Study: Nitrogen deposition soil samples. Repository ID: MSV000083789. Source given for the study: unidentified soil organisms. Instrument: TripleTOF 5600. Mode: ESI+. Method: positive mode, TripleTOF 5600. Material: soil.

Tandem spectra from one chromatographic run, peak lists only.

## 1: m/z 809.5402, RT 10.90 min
77.041[6]
81.072[6]
122.098[100]
145.136[24]
146.132[3]
146.156[3]
147.091[90]
425.315[13]
663.443[8]
724.587[47]
724.616[15]
768.356[12]
809.534[68]

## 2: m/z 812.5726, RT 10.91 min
105.070[11]
131.084[5]
145.103[2]
148.111[2]
148.137[5]
150.099[8]
150.129[100]
227.186[5]
229.195[7]
355.310[38]
384.305[11]
384.330[60]
401.349[2]
401.362[13]
663.463[6]
665.578[32]
665.622[6]
665.639[9]

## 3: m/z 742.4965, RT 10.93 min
80.051[100]
439.204[6]
495.266[24]
551.329[27]
607.392[34]
663.453[65]
724.579[3]
742.495[63]

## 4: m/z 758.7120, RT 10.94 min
105.071[4]
184.071[4]
355.289[3]
384.326[23]
386.324[3]
386.349[6]
401.352[22]
412.366[3]
414.373[43]
431.402[10]
663.599[2]
665.588[11]
695.640[100]
701.635[4]
713.651[37]
758.704[12]

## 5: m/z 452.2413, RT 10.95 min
80.051[100]
89.058[4]
105.073[3]
133.065[11]
147.077[7]

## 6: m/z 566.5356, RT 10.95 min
81.072[2]
95.085[2]
96.081[4]
105.071[3]
107.085[2]
108.082[3]
119.086[3]
121.103[2]
133.101[3]
135.117[3]
147.117[2]
219.208[2]
247.239[4]
254.249[2]
259.243[17]
264.268[7]
272.260[16]
276.269[100]
277.250[3]
294.277[7]
310.272[4]
350.300[2]
368.316[15]
484.486[3]
518.474[2]
518.498[6]
530.491[38]
548.505[77]

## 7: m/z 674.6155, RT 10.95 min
89.064[2]
95.092[3]
105.067[8]
183.114[3]
266.251[4]
358.316[47]
367.286[4]
375.337[16]
384.322[34]
401.347[17]
587.447[4]
589.491[11]
639.549[29]
639.584[100]
657.487[8]
657.594[50]

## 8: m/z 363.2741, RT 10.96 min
83.050[2]
131.070[2]
143.078[1]
146.087[2]
146.099[13]
155.071[13]
170.097[2]
176.144[3]
186.128[65]
321.236[7]
346.146[7]
346.166[6]
363.277[100]

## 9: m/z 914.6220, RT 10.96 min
101.060[2]
151.097[3]
207.163[6]
235.153[19]
252.182[26]
551.317[11]
607.380[24]
663.459[100]
680.472[7]
914.610[3]
914.634[2]

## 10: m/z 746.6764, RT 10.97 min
184.075[2]
355.303[4]
384.326[37]
401.355[30]
549.487[3]
665.599[100]
666.610[2]
669.613[2]
683.609[18]
693.623[3]
701.617[44]
723.605[25]
746.687[2]

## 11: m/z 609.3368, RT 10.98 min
55.057[1]
67.055[1]
73.049[1]
81.072[1]
95.085[1]
97.065[1]
109.104[1]
267.005[10]
281.052[9]
311.260[8]
311.313[2]
312.264[6]
337.271[8]
338.268[7]
355.075[16]
400.975[6]
574.456[3]
574.488[23]
574.518[4]
591.549[3]
591.574[2]
591.591[3]
609.335[100]

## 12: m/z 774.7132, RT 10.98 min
74.098[21]
184.075[15]
311.255[25]
312.260[23]
313.262[23]
325.277[12]
339.301[4]
340.293[53]
384.324[29]
401.346[13]
403.356[17]
412.354[26]
563.600[10]
563.617[30]
576.510[46]
577.505[100]
577.527[23]
595.524[16]
665.593[96]
665.638[25]
667.617[11]
667.635[6]
683.594[28]
683.642[11]
693.598[28]
693.631[11]
697.654[57]
701.604[48]
701.636[17]
701.656[6]
711.632[11]
774.710[86]

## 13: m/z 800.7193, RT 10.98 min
95.089[4]
109.105[3]
136.107[2]
137.118[10]
384.326[34]
401.351[25]
523.470[39]
592.574[3]
665.594[100]
665.624[45]
683.610[12]
683.652[8]
686.474[11]
701.608[53]
701.635[54]
737.576[35]
783.500[6]
800.724[26]

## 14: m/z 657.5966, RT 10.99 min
105.072[8]
145.099[3]
355.288[3]
358.311[44]
375.320[9]
375.339[11]
375.362[2]
384.317[3]
384.331[7]
384.347[4]
401.338[4]
401.361[10]
639.577[100]
640.602[3]
657.597[39]

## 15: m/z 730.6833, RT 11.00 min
105.072[3]
355.295[3]
364.355[3]
367.296[2]
381.383[17]
384.327[22]
385.322[5]
386.344[32]
401.351[31]
403.366[15]
403.386[3]
414.371[16]
431.392[6]
495.263[4]
496.277[2]
645.623[6]
645.647[3]
645.686[3]
665.535[2]
667.608[100]
668.632[3]
685.623[35]
694.620[4]
694.649[2]
694.676[2]
695.640[42]
713.654[20]
730.673[9]

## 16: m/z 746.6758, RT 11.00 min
184.073[3]
285.242[25]
313.275[3]
339.289[24]
355.307[2]
367.313[4]
384.324[38]
386.338[4]
401.353[33]
414.363[2]
549.486[39]
567.497[4]
665.597[100]
683.609[22]
693.627[2]
701.622[53]
729.640[3]
746.678[9]

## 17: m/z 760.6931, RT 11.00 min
384.326[35]
401.349[32]
665.594[100]
666.598[3]
683.605[17]
683.640[4]
697.670[3]
701.616[46]
702.614[4]
760.697[7]

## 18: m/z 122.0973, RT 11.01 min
41.042[2]
42.039[1]
51.026[3]
53.042[6]
55.057[1]
65.040[3]
66.049[2]
67.043[2]
67.056[1]
77.040[26]
78.034[3]
79.056[32]
80.050[3]
81.072[5]
91.043[1]
91.057[1]
92.051[3]
93.060[1]
94.067[2]
105.071[1]
106.066[28]
107.074[13]
120.081[8]
122.097[100]

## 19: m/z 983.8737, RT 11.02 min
367.296[2]
384.326[11]
384.352[2]
401.351[20]
665.597[100]
666.603[3]
683.598[13]
947.841[5]
947.882[5]
965.858[23]
983.872[96]

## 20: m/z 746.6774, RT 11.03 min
285.242[47]
311.258[3]
313.275[3]
339.290[42]
355.300[7]
384.326[47]
401.354[32]
549.485[77]
550.487[3]
567.495[5]
665.597[100]
666.593[2]
669.632[4]
683.603[23]
701.617[52]
702.625[2]
746.669[5]

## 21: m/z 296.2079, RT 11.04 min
45.037[36]
55.056[7]
57.072[13]
73.030[100]
73.065[3]
81.071[4]
83.086[9]
89.061[69]
101.096[15]
102.128[4]
133.088[30]
145.126[10]
195.123[18]
251.184[3]
251.192[13]
279.220[15]

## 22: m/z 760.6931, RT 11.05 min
184.073[3]
355.293[4]
367.304[2]
384.327[36]
386.340[3]
401.354[34]
665.541[3]
665.593[100]
683.608[19]
701.619[49]
760.689[2]

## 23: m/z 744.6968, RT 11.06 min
105.070[2]
355.308[4]
384.324[19]
386.344[28]
401.351[13]
403.367[11]
403.383[8]
564.530[5]
582.560[6]
589.525[2]
663.573[3]
667.577[10]
667.615[100]
685.602[18]
685.632[32]
695.611[4]
699.601[5]
707.598[39]
726.575[8]
726.620[3]

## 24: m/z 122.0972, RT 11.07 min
41.042[3]
50.016[1]
51.025[4]
53.040[7]
65.041[3]
66.050[2]
67.043[1]
77.040[26]
78.035[4]
79.056[36]
80.050[3]
81.070[5]
89.040[1]
91.054[2]
92.051[3]
93.056[1]
94.067[2]
104.051[1]
105.073[1]
106.067[30]
107.074[13]
120.082[7]
122.097[100]

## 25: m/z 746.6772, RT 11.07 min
285.243[20]
339.290[23]
355.303[3]
364.354[3]
381.383[11]
384.326[31]
401.353[30]
549.487[36]
567.488[3]
645.606[3]
645.636[5]
665.597[100]
669.619[3]
683.611[19]
693.625[4]
701.619[60]
729.655[3]
746.672[4]

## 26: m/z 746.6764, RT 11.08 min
285.243[14]
339.291[11]
355.299[3]
367.296[2]
384.327[35]
401.356[28]
549.486[19]
567.492[2]
665.599[100]
683.614[23]
701.620[54]
723.598[35]
746.687[6]

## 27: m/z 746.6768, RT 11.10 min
285.241[5]
339.291[4]
355.301[3]
384.326[36]
401.350[32]
549.482[9]
665.596[100]
666.586[3]
669.621[4]
683.596[14]
683.620[8]
693.614[2]
701.616[57]
702.618[3]
723.601[41]
746.687[6]

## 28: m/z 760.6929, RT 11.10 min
184.073[2]
327.286[3]
355.296[3]
367.293[2]
384.325[35]
401.352[32]
665.593[100]
679.603[3]
683.606[26]
701.616[66]
760.685[10]

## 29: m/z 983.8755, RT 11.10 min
384.327[17]
401.355[28]
665.597[100]
683.612[14]
947.817[4]
947.854[3]
965.860[14]
965.889[6]
983.874[95]

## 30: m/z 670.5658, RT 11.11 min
80.050[4]
105.073[2]
119.087[2]
209.124[3]
227.123[5]
245.138[3]
304.261[13]
346.310[21]
370.341[2]
381.287[4]
386.333[6]
387.338[4]
388.354[45]
409.375[7]
409.392[2]
523.474[3]
591.482[100]
592.486[3]
602.519[7]
634.576[13]
634.604[4]
635.547[3]
652.577[23]
670.572[7]

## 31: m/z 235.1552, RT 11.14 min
41.040[6]
45.037[36]
55.058[13]
57.071[4]
73.030[100]
89.061[41]
101.098[15]
106.066[12]
118.061[9]

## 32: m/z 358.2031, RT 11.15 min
46.067[24]
46.073[27]
60.082[2]
80.051[100]
123.118[14]
341.102[63]

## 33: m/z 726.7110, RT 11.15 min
364.353[3]
381.385[9]
645.588[7]
645.623[44]
649.673[2]
663.630[15]
667.646[3]
681.645[41]
723.599[100]
724.610[3]

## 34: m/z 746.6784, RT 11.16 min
355.300[3]
384.325[36]
401.353[33]
665.596[100]
666.600[5]
683.605[20]
701.617[41]

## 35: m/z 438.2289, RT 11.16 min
91.055[64]
100.110[4]
105.067[27]
107.047[72]
133.065[63]
145.063[32]
163.074[100]
181.086[53]
197.103[18]
353.138[49]
393.312[17]

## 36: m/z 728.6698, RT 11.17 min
80.050[5]
100.111[5]
105.072[7]
377.327[3]
381.387[24]
382.383[10]
384.327[54]
386.343[5]
401.347[51]
401.365[8]
403.359[11]
437.340[11]
647.631[100]
665.581[26]
665.603[34]
665.651[14]
669.591[24]
669.622[23]
683.572[4]
683.593[17]
683.639[63]
683.674[47]
693.621[42]
710.590[4]
711.585[21]

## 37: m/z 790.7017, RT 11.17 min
90.092[7]
121.102[5]
384.315[4]
384.325[23]
401.343[25]
665.555[5]
665.579[16]
665.604[100]
683.601[11]
701.606[11]
701.625[56]
773.402[41]
790.698[27]

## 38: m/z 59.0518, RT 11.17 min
41.043[5]
42.015[33]
43.021[100]

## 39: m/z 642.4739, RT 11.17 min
80.051[1]
121.060[3]
133.069[2]
191.179[2]
255.232[6]
266.284[5]
308.257[8]
310.248[3]
318.269[7]
330.169[6]
356.218[16]
360.322[13]
374.239[5]
398.227[5]
544.513[7]
563.459[32]
624.462[10]
624.486[2]
624.523[4]
642.472[100]

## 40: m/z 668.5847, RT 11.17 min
83.084[1]
105.068[2]
111.115[3]
383.395[6]
384.334[9]
384.398[2]
386.352[5]
387.343[8]
402.361[5]
512.433[3]
614.546[8]
632.542[6]
632.566[8]
632.584[3]
632.624[2]
650.558[30]
650.583[28]
650.652[6]
651.564[6]
668.578[100]
